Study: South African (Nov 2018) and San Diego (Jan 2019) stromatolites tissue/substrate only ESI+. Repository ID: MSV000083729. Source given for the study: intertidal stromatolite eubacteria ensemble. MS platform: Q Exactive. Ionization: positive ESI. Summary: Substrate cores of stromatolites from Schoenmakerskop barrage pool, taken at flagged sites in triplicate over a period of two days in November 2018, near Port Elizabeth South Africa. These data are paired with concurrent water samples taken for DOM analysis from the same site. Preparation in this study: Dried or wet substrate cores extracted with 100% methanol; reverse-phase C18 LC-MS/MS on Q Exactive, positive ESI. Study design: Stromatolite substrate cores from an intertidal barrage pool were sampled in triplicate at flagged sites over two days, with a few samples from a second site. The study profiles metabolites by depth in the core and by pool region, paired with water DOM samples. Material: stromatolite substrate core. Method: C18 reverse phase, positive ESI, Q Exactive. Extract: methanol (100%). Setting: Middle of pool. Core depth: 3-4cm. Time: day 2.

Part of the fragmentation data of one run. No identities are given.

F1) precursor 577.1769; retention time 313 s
534.1575 100
549.1813 64
577.1761 49
546.1565 20
518.1617 15
490.1715 12
545.1494 8
517.1526 7
506.1555 4
533.1464 4
291.9247 3
489.1607 3
183.9290 2
324.1538 2

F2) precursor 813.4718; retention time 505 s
813.4768 100
383.1570 13
643.3128 12
313.2741 10
552.5078 8
496.2415 8
649.5875 6
314.2776 6
787.1074 6
150.8050 6
314.9010 6
81.0697 5

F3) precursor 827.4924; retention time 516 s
827.4936 100
657.3250 13
397.1714 11
311.1367 9
510.2600 8
188.0682 6
776.1696 5
258.3179 5
469.7393 5
724.9047 5
528.6631 4
316.7925 4
99.9029 4

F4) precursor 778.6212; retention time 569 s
778.6220 100
252.1439 61
514.3660 30
118.0863 29
496.3649 19
516.3873 16
236.1496 11
498.3793 7
610.8471 6
521.2057 5
91.0572 4
75.0933 4

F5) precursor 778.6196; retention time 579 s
252.1441 100
778.6202 97
514.3687 39
118.0860 34
496.3603 23
236.1494 20
516.3889 13
498.3799 12
160.0977 6
216.1220 5
100.0759 4
302.0551 4
95.0857 4
156.9238 4

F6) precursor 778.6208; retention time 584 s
778.6214 100
252.1442 80
514.3700 31
118.0861 24
496.3611 23
236.1502 18
516.3884 13
498.3780 12
452.3722 6
100.0755 5
454.3902 4
160.0971 4
733.8572 4
216.1230 4

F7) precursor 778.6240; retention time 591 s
778.6238 100
252.1439 81
514.3700 31
236.1489 29
118.0865 25
496.3589 21
498.3785 14
516.3878 13
500.3945 6
775.6291 5
144.1016 4
452.3719 4
192.1325 4
100.0757 4

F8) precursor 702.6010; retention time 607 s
615.5320 100
628.5638 45
702.6025 20
404.3499 2

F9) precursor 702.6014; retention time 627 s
615.5323 100
628.5643 44
702.5988 16
658.6091 2
367.0779 1

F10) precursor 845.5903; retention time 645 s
845.5891 100
567.2964 79
549.2881 48
566.2915 33
523.2690 28
493.2596 13
479.2406 11
521.2971 11
716.0866 7
275.9743 7
120.1245 7
110.1246 6

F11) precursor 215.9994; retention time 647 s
87.9770 100
173.9887 65

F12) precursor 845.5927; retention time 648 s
845.5928 100
567.2967 47
549.2837 29
566.2891 27
523.2691 19
479.2445 7
784.9227 6
324.8209 5
665.3372 5
314.9496 4
493.2630 4
91.8641 4
247.2724 4
322.9395 4

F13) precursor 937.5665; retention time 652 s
617.2608 100
585.2332 16
529.2413 15
895.5546 13
557.2402 11
297.1595 10
544.2303 10
298.1666 7
589.2650 6
805.1046 6
142.9295 6
193.8064 5
738.6363 5
94.9026 5

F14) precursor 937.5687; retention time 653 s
617.2607 100
529.2471 18
895.5594 11
557.2385 10
585.2334 9
589.2611 6
297.1600 6
544.2359 5
298.1697 4
775.6771 3
201.9203 3
490.3832 3
257.1321 3
716.3053 3

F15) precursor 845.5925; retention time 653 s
845.5924 100
567.2968 42
566.2911 24
523.2712 17
549.2854 15
827.5872 10
801.5690 7
479.2440 5
401.3240 4
300.1940 4
453.4661 4
719.7170 4
143.8529 4
248.3129 3

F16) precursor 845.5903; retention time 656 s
845.5947 100
567.2981 21
549.2834 13
827.5775 12
523.2709 11
566.2863 9
801.5720 7
461.5142 5
352.8235 5
243.1036 5

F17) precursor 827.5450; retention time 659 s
550.2573 100
551.2638 23
535.2338 22
477.2303 19
827.5444 10
508.2489 5
405.1359 3
81.0702 3
532.2653 3
232.9870 3
140.9581 2
80.1159 2

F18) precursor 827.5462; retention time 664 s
550.2575 100
551.2647 23
535.2339 21
477.2282 13
827.5455 12
508.2479 5
435.2184 4
536.2313 4
478.2328 3
509.2525 2
81.0700 2
493.2229 1
451.2512 1
549.2510 1

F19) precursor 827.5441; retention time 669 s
550.2568 100
551.2640 27
827.5433 27
535.2339 27
477.2286 16
536.2352 10
478.2317 6
508.2472 5
435.2186 4
493.2257 3
693.2878 2
625.2022 2
426.0463 2
130.0981 2

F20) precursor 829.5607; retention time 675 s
552.2728 100
553.2803 39
829.5622 28
479.2431 22
523.2350 14
510.2623 7
480.2458 6
466.6708 4
234.2507 3

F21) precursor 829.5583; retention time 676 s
552.2722 100
553.2812 42
829.5585 37
479.2462 19
523.2338 17
437.2338 7
510.2630 7
480.2441 6
375.3715 5
526.1149 4
166.9777 4
356.0879 4

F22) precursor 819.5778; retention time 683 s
819.5760 100
801.5614 18
775.5527 10
789.9300 4
157.9908 4
549.2847 4
228.1883 4

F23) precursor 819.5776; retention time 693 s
819.5775 100
801.5637 25
775.5502 10
523.2713 5
423.2532 4
549.2858 3
461.2341 3
524.4813 3
295.9493 3

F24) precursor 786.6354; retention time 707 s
124.0869 100
699.5530 50
712.5819 13
417.2977 6
113.0595 4
430.3306 3
85.0285 3
395.3173 2
123.0918 2
405.4435 1
83.0609 1
299.9226 1

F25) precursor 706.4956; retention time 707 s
495.2655 100
607.3910 53
439.2027 53
551.3285 47
663.4534 35
383.1405 26
327.0775 12
613.0201 3
385.1640 3
563.6994 3
553.6754 2
80.0452 2

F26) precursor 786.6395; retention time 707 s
124.0869 100
699.5533 34
712.5857 7
417.2970 4
113.0597 3
83.0604 2
85.0286 2
743.1974 1
395.3185 1

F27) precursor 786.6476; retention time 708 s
124.0869 100
699.5524 26
712.5864 6
417.2964 3
83.0604 2
113.0598 2
123.0915 1
395.3206 1
85.0284 1

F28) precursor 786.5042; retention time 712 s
124.0869 100
699.5531 19
712.5768 3
417.2969 2
123.0917 2
83.0604 2
113.0595 1

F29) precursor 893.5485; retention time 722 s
539.2414 100
615.2433 19
614.2391 11
482.1917 7
893.5469 7
481.1876 5
365.3337 2
116.9149 2

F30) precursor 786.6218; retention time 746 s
699.5536 100
786.6212 58
712.5812 16
417.2963 13
113.0598 5
85.0286 4
446.3604 4
314.2267 3
180.2206 3
392.1919 3
91.8705 3
87.9668 2

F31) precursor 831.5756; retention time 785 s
552.2720 100
553.2799 44
831.5780 37
479.2441 28
523.2358 21
480.2484 14
437.2339 10
524.2366 6
233.2545 4

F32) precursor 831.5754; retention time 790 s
552.2724 100
553.2786 41
831.5706 32
479.2444 23
523.2321 16
437.2302 9
480.2446 9
510.2612 9
524.2361 7
481.2197 5
715.1268 4
449.4618 4
274.1234 4
193.9502 4

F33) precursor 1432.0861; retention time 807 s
539.2416 100
540.2441 54
894.5624 15
893.5521 10
510.2074 3
1132.4814 3
1421.1652 3
1223.8599 3
616.2523 3
1067.0125 3
240.0939 3
278.7091 2
771.4718 2
141.0164 2

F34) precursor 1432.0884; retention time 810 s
539.2412 100
540.2443 57
894.5582 18
893.5482 10
616.2648 4
615.2607 4
583.0375 3
541.9366 3
268.7288 2
131.8435 2
137.8772 2
278.2578 2

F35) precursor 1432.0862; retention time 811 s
539.2412 100
540.2447 59
894.5640 15
893.5496 11
615.2569 7
511.2003 3
427.3837 2
554.3513 2
181.0405 2

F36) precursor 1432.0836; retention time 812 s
539.2410 100
540.2440 59
894.5613 18
893.5505 10
615.2598 4
511.2063 4
510.2027 3
801.0386 3
1307.4224 3
1049.8953 3
682.3054 2
91.0720 2

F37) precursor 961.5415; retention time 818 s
539.2415 100
893.5493 16
561.2247 15
619.2358 5
778.5219 4
800.7469 4
519.5357 4
126.8305 3
265.2391 3

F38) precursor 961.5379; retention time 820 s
539.2416 100
561.2229 12
893.5500 11
615.2593 7
619.2354 4
192.1913 3
106.0817 3

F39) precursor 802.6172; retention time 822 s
681.5419 100
140.0682 77
417.2965 36
802.6173 35
715.5488 16
685.5339 9
743.2375 6
122.0591 6
740.6183 6
239.2015 5
565.2420 5
114.0892 5
90.9764 5
591.8450 5

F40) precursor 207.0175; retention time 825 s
115.9640 100
133.9745 22
184.0014 11
165.9908 8
116.9718 6
156.9906 4
165.1134 3
148.0865 3
190.0970 3
124.0867 2
138.9798 2
142.9749 1
149.0712 1
102.9562 1
